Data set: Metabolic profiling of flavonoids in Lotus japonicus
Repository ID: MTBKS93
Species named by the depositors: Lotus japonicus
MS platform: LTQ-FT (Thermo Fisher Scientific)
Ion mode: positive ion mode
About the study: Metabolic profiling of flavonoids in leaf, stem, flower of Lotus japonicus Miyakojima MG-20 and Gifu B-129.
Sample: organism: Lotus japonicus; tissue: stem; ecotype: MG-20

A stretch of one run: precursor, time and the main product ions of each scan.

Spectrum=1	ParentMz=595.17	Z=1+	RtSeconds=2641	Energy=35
m/e|int
434.05|8
433.08|100
415.06|10
//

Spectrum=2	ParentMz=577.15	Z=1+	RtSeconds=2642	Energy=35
m/e|int
416.05|11
415.08|100
//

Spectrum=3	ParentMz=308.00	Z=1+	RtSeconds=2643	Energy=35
m/e|int
280.95|13
279.91|96
266.87|8
266.65|6
265.82|75
244.96|28
243.92|100
216.01|6
208.96|13
207.95|9
201.87|47
179.90|6
177.00|8
174.87|13
//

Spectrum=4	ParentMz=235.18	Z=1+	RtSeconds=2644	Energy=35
m/e|int
86.92|5
85.96|100
//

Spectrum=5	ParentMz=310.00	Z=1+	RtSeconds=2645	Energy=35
m/e|int
282.92|13
281.91|100
280.96|13
267.89|52
266.90|9
246.99|19
245.99|52
245.00|20
243.93|28
210.01|7
208.97|7
203.98|23
201.91|11
176.87|9
//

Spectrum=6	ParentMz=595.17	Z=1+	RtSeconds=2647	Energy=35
m/e|int
434.07|14
433.05|100
415.09|13
//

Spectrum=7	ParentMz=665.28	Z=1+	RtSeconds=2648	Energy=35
m/e|int
647.10|16
634.11|37
633.15|100
615.26|10
615.06|11
606.07|9
605.21|21
604.97|24
573.19|9
508.10|23
494.96|9
493.92|28
476.17|14
450.18|14
//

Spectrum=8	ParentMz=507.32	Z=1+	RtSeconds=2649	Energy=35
m/e|int
489.04|24
471.13|57
453.17|17
452.92|11
435.12|22
379.05|12
345.18|74
328.18|12
327.15|100
309.16|29
291.14|11
270.97|16
253.11|14
235.08|13
//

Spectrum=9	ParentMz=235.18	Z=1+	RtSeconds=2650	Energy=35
m/e|int
86.99|6
85.94|100
//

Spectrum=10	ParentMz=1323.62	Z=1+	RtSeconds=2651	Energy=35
m/e|int
1177.09|100
1176.78|88
1161.31|15
838.86|21
810.91|20
810.22|17
797.01|22
635.09|14
634.78|16
616.99|63
599.11|62
581.33|25
441.23|25
423.23|20
//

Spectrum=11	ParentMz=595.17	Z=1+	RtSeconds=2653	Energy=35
m/e|int
576.97|2
434.09|13
433.06|100
416.14|2
415.10|14
//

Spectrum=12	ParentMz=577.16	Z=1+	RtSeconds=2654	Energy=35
m/e|int
416.05|12
415.09|100
//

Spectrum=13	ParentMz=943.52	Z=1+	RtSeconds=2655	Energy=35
m/e|int
924.26|26
797.08|97
796.73|56
781.21|20
780.88|23
765.22|24
635.03|18
634.77|18
616.87|62
605.05|20
599.19|100
441.19|60
423.24|39
422.92|21
//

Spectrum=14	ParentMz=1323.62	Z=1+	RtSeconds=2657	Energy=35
m/e|int
1176.96|100
1176.41|22
1162.35|11
839.12|18
838.87|15
796.90|12
634.89|13
634.58|22
616.92|48
616.54|20
599.12|80
581.28|30
441.12|34
423.27|22
//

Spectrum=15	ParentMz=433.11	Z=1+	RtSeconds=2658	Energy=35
m/e|int
415.08|5
288.01|4
287.00|100
//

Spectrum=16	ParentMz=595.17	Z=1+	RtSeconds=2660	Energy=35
m/e|int
576.98|3
434.06|13
433.06|100
415.09|14
//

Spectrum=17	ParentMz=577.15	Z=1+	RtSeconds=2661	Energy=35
m/e|int
531.03|4
416.09|15
415.05|100
//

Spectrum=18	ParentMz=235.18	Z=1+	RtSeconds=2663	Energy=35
m/e|int
86.95|7
85.94|100
//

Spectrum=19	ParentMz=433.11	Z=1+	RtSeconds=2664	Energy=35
m/e|int
287.99|3
286.97|100
//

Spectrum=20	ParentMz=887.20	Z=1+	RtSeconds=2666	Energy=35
m/e|int
742.95|3
740.93|4
740.65|3
669.31|2
668.87|7
668.31|4
667.81|2
456.00|10
455.04|100
308.92|4
//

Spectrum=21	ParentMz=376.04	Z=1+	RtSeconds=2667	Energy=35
m/e|int
308.83|13
307.86|100
//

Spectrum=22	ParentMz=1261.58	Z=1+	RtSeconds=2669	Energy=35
m/e|int
1115.01|100
1098.94|12
952.95|70
790.95|70
790.46|20
776.88|12
773.06|23
772.77|29
755.06|42
614.95|33
596.97|38
453.30|22
453.07|20
435.24|19
//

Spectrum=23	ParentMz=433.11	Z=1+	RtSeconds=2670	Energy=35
m/e|int
288.04|4
287.00|100
//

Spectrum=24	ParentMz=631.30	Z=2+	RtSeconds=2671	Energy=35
m/e|int
953.11|36
952.83|26
790.84|12
776.95|26
557.86|65
550.48|14
549.92|76
476.94|100
469.11|18
468.88|21
467.89|28
395.94|13
386.86|20
290.01|10
//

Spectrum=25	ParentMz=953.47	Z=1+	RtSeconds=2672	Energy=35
m/e|int
791.00|100
773.01|28
755.09|46
646.99|8
629.22|7
615.00|35
611.13|16
597.01|35
579.12|11
471.16|11
470.87|12
453.23|39
435.23|38
407.26|11
//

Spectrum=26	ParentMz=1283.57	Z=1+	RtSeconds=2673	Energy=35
m/e|int
1138.63|8
1138.34|6
1137.66|6
1137.32|9
1137.01|5
1022.54|10
1022.29|12
1021.33|18
978.32|5
945.51|5
801.49|6
800.33|45
799.32|100
507.14|10
//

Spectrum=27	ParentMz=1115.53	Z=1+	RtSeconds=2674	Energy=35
m/e|int
953.03|100
791.01|96
773.00|74
772.65|26
755.04|96
615.08|78
614.80|57
611.16|26
596.96|92
579.12|29
470.92|19
453.24|65
435.26|56
407.25|22
//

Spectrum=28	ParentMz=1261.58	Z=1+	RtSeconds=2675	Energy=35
m/e|int
1115.05|96
1098.79|12
952.98|100
790.93|68
772.96|41
772.42|18
760.95|18
755.01|59
615.03|55
596.98|41
579.23|12
453.16|22
435.26|18
434.98|16
//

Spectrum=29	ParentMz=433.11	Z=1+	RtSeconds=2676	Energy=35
m/e|int
415.09|4
287.05|100
//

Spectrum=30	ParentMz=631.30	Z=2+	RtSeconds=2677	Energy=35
m/e|int
952.91|25
790.99|9
777.04|18
615.18|8
614.96|8
557.86|50
549.90|47
476.92|100
468.89|14
467.91|28
395.87|11
386.86|18
379.99|7
290.05|7
//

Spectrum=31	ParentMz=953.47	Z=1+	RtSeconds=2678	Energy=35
m/e|int
791.00|100
772.95|23
755.04|28
615.04|29
611.26|10
611.00|10
596.99|31
579.21|8
578.96|10
567.13|8
471.04|11
453.15|38
435.21|27
423.06|7
//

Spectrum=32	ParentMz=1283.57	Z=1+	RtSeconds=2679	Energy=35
m/e|int
1138.43|7
1137.31|10
1127.13|4
1022.54|9
1022.37|9
1021.30|13
977.29|6
975.35|4
945.28|4
801.34|5
801.11|5
800.38|43
799.33|100
507.08|12
//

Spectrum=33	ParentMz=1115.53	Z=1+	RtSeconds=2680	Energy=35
m/e|int
952.95|93
791.07|85
790.75|73
772.98|97
755.01|100
615.12|80
614.86|98
597.02|88
596.56|27
579.01|27
471.03|28
453.12|80
435.23|61
435.00|42
//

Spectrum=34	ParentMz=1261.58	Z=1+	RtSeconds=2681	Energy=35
m/e|int
1115.22|96
1114.91|86
1099.08|24
952.96|100
790.99|85
777.01|25
772.90|76
760.95|30
755.08|81
615.01|74
611.24|27
596.99|59
453.36|27
453.14|28
//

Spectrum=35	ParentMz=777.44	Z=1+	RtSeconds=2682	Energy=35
m/e|int
758.23|3
614.96|100
597.21|25
596.98|24
579.09|9
567.26|5
567.01|4
471.09|21
453.13|31
435.23|33
427.27|3
423.19|5
407.20|12
395.25|6
//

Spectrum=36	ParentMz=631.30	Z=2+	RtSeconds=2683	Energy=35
m/e|int
953.01|44
790.95|17
776.99|42
614.99|22
557.91|47
549.85|90
476.87|100
468.89|28
468.61|26
467.83|70
461.86|25
395.72|15
386.88|34
379.88|17
//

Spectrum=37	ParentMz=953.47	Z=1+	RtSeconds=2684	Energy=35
m/e|int
790.95|100
773.00|25
755.09|18
629.02|6
614.98|32
611.30|11
611.10|10
597.04|26
471.09|15
453.14|34
435.22|26
435.01|20
407.24|8
395.19|7
//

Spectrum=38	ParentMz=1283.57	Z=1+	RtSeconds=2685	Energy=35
m/e|int
1266.41|4
1251.41|11
1138.47|5
1138.28|7
1137.31|11
1022.49|8
1022.28|6
1021.45|13
1021.20|10
975.41|4
801.40|4
800.35|38
799.33|100
507.06|9
//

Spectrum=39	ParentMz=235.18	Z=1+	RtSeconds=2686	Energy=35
m/e|int
86.94|7
85.95|100
//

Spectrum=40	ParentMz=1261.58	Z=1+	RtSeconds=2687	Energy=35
m/e|int
1115.15|78
1114.85|76
1099.12|26
1098.79|27
952.96|100
952.49|51
790.91|90
776.39|37
775.42|70
772.87|63
755.10|96
614.98|74
597.00|92
453.18|47
//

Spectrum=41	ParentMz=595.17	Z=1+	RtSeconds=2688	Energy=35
m/e|int
576.91|2
434.01|10
433.08|100
415.04|12
//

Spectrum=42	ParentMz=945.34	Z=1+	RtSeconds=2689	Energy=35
m/e|int
927.12|30
926.21|61
925.93|39
914.82|60
901.18|27
899.32|32
899.08|40
681.05|31
666.94|100
600.85|40
419.17|34
407.03|30
353.05|27
323.09|29
//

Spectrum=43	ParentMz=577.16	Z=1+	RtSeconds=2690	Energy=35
m/e|int
416.01|13
415.00|100
//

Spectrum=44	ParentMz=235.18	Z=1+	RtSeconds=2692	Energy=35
m/e|int
86.91|6
85.93|100
//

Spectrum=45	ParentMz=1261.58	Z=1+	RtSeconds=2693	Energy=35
m/e|int
1115.13|91
1114.83|83
1098.90|51
953.00|100
952.64|63
790.98|93
790.74|70
790.52|40
775.39|57
773.00|93
755.02|86
615.08|75
614.92|77
597.15|60
//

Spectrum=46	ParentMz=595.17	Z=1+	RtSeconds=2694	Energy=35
m/e|int
576.96|3
434.02|8
433.05|100
415.09|11
287.02|2
//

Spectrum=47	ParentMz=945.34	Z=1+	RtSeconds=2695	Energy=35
m/e|int
927.44|28
927.21|36
926.96|45
926.18|100
925.81|32
925.24|26
914.86|34
914.42|24
899.33|50
764.04|26
667.01|59
605.01|25
565.08|26
407.08|24
//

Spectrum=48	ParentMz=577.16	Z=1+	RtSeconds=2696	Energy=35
m/e|int
416.09|16
415.09|100
//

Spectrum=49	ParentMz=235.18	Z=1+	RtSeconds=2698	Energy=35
m/e|int
86.89|6
85.92|100
//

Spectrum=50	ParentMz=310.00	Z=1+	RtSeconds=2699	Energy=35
m/e|int
302.04|17
282.92|12
281.86|100
280.92|15
267.83|73
266.79|8
246.92|20
245.96|71
244.93|24
243.99|36
209.00|10
203.90|27
201.87|16
176.94|10
//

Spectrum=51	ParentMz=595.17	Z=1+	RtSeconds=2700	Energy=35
m/e|int
576.99|2
434.08|12
433.08|100
415.04|11
//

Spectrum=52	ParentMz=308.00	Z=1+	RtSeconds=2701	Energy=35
m/e|int
281.07|8
280.87|9
279.92|100
266.99|4
266.79|4
265.84|56
244.99|22
243.92|81
237.91|5
208.99|12
207.95|9
201.88|31
179.97|4
174.90|12
//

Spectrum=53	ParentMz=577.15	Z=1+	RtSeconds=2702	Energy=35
m/e|int
416.05|13
415.06|100
//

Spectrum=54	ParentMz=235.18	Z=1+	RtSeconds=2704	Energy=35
m/e|int
86.95|4
85.95|100
//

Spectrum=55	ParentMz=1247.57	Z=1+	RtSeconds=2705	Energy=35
m/e|int
1101.25|50
1086.29|47
1085.10|34
1084.71|41
993.97|34
953.00|74
790.87|100
777.24|73
773.21|48
773.00|55
772.68|57
755.07|55
615.03|44
596.94|41
//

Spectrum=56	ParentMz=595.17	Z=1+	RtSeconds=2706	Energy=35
m/e|int
576.91|2
434.08|14
433.10|100
415.98|2
415.03|12
//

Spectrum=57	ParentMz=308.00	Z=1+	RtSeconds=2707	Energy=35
m/e|int
280.93|14
279.91|96
266.84|6
265.86|69
244.99|29
243.99|100
237.88|4
216.05|4
209.01|13
208.01|7
201.91|37
179.86|5
176.95|4
174.90|10
//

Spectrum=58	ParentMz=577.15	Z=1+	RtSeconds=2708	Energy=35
m/e|int
416.04|13
415.03|100
//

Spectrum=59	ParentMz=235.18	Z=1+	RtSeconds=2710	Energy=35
m/e|int
86.91|7
85.95|100
//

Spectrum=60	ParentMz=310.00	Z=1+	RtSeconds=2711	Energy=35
m/e|int
282.89|13
281.91|100
280.90|11
267.83|70
266.86|8
246.87|21
245.95|69
244.99|21
243.99|37
210.03|7
208.97|8
203.83|21
201.90|12
176.94|16
//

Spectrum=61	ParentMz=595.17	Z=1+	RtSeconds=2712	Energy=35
m/e|int
434.01|11
433.09|100
415.01|10
//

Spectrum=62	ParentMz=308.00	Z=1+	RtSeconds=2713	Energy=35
m/e|int
290.01|10
280.90|12
279.91|100
266.83|6
265.86|54
245.99|4
245.00|26
244.00|83
208.96|10
208.00|9
201.86|35
179.96|6
176.95|6
174.91|11
//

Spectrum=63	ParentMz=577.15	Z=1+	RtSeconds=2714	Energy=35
m/e|int
416.05|13
415.03|100
//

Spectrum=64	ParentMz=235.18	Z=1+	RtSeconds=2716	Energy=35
m/e|int
86.89|4
85.91|100
//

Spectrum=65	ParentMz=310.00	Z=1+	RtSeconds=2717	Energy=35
m/e|int
282.87|13
281.90|100
280.90|14
267.83|65
266.86|7
246.96|22
245.99|68
245.00|18
244.01|31
210.09|7
209.00|8
203.85|22
201.86|13
176.97|12
//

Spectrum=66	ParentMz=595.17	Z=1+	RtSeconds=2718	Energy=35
m/e|int
434.04|11
433.09|100
415.04|10
//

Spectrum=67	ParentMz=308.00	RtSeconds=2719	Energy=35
m/e|int
290.04|4
280.88|9
279.90|100
266.84|6
265.89|64
245.00|27
244.00|95
237.80|3
210.00|4
208.99|12
208.03|7
201.86|31
180.01|4
174.92|9
//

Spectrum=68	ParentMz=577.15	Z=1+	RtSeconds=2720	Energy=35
m/e|int
416.01|13
415.08|100
//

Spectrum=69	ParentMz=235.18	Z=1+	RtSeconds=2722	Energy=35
m/e|int
86.96|8
85.95|100
//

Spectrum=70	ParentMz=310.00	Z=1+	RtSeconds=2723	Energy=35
m/e|int
302.02|9
282.92|19
281.91|100
281.05|14
267.84|55
247.00|16
245.96|67
245.01|22
244.00|33
208.98|11
203.90|22
201.86|13
176.95|11
176.74|9
//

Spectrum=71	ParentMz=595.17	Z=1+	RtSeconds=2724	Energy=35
m/e|int
434.00|10
433.09|100
415.05|10
//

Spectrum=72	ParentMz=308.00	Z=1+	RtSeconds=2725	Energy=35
m/e|int
280.92|13
279.95|100
266.86|4
265.86|47
245.96|3
244.96|22
243.98|82
208.96|9
207.93|7
202.91|4
201.91|31
180.01|6
176.99|5
174.86|13
//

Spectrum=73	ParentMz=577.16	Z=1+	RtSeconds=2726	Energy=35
m/e|int
416.09|14
415.09|100
//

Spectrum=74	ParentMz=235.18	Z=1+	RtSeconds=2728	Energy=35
m/e|int
86.96|8
85.96|100
//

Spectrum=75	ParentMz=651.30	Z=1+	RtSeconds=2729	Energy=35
m/e|int
634.10|4
633.09|4
632.01|3
620.18|9
619.12|25
618.10|2
616.07|10
615.13|24
591.07|3
495.06|28
494.12|100
479.82|2
462.04|3
436.10|6
//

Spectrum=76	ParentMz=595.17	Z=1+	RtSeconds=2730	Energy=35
m/e|int
576.95|3
434.00|15
433.04|100
415.00|12
//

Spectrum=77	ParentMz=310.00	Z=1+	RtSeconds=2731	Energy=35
m/e|int
302.10|51
282.83|11
281.92|100
280.95|13
267.82|51
266.83|6
246.98|15
245.92|55
244.94|14
243.90|24
208.97|5
203.88|16
201.84|11
176.95|10
//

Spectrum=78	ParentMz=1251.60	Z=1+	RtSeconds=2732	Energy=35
m/e|int
1118.90|51
1104.99|47
973.05|71
810.64|27
780.84|44
648.88|39
635.03|66
634.79|65
634.56|49
630.97|29
618.96|26
472.98|80
455.18|100
437.19|60
//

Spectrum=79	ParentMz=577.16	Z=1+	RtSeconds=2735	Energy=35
m/e|int
416.04|14
415.05|100
//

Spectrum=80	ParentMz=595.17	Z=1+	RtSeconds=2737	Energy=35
m/e|int
434.05|11
433.09|100
415.08|13
//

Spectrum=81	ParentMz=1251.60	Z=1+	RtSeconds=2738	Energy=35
m/e|int
1118.86|57
1105.13|44
1104.88|51
972.96|77
780.97|37
780.66|42
648.73|36
635.02|50
634.71|49
473.21|67
472.89|84
455.13|100
437.30|53
437.07|49
//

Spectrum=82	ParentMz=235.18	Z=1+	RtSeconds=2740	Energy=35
m/e|int
86.87|6
85.91|100
//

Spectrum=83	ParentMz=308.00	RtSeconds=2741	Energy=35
m/e|int
289.09|4
280.91|13
279.91|100
266.93|4
265.87|59
245.99|5
245.03|24
243.99|88
237.90|4
209.03|12
207.98|7
201.91|32
180.00|6
174.87|9
//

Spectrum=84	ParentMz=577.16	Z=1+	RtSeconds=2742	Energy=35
m/e|int
416.04|14
415.04|100
//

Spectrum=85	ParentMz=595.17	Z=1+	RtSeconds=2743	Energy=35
m/e|int
576.94|2
434.05|12
433.05|100
415.08|12
//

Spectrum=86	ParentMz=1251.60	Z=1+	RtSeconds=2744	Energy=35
m/e|int
1119.22|31
1118.91|57
1105.01|60
972.89|54
810.96|21
780.57|25
631.00|26
619.05|35
616.97|20
613.13|36
473.15|33
455.16|100
437.26|44
436.98|34
//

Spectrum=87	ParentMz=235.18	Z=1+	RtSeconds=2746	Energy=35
m/e|int
86.95|6
85.90|100
//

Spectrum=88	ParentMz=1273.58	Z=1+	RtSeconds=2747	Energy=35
m/e|int
1157.03|3
1142.49|2
1141.31|4
790.40|35
789.40|100
507.05|11
445.14|2
//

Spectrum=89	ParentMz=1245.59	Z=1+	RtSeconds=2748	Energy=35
m/e|int
1219.45|51
1165.97|33
1083.12|30
1063.18|27
1004.06|78
937.10|28
810.90|32
775.06|100
774.63|47
599.12|36
598.92|39
581.15|65
580.84|74
437.31|28
//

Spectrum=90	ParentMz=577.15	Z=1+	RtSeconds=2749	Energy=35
m/e|int
416.05|11
415.04|100
//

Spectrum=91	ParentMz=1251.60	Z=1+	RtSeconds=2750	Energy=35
m/e|int
1231.26|46
1119.17|63
1118.89|61
1105.09|63
1104.70|46
1087.24|60
973.09|66
631.05|38
613.13|51
473.10|40
455.30|95
455.03|100
437.40|59
437.14|67
//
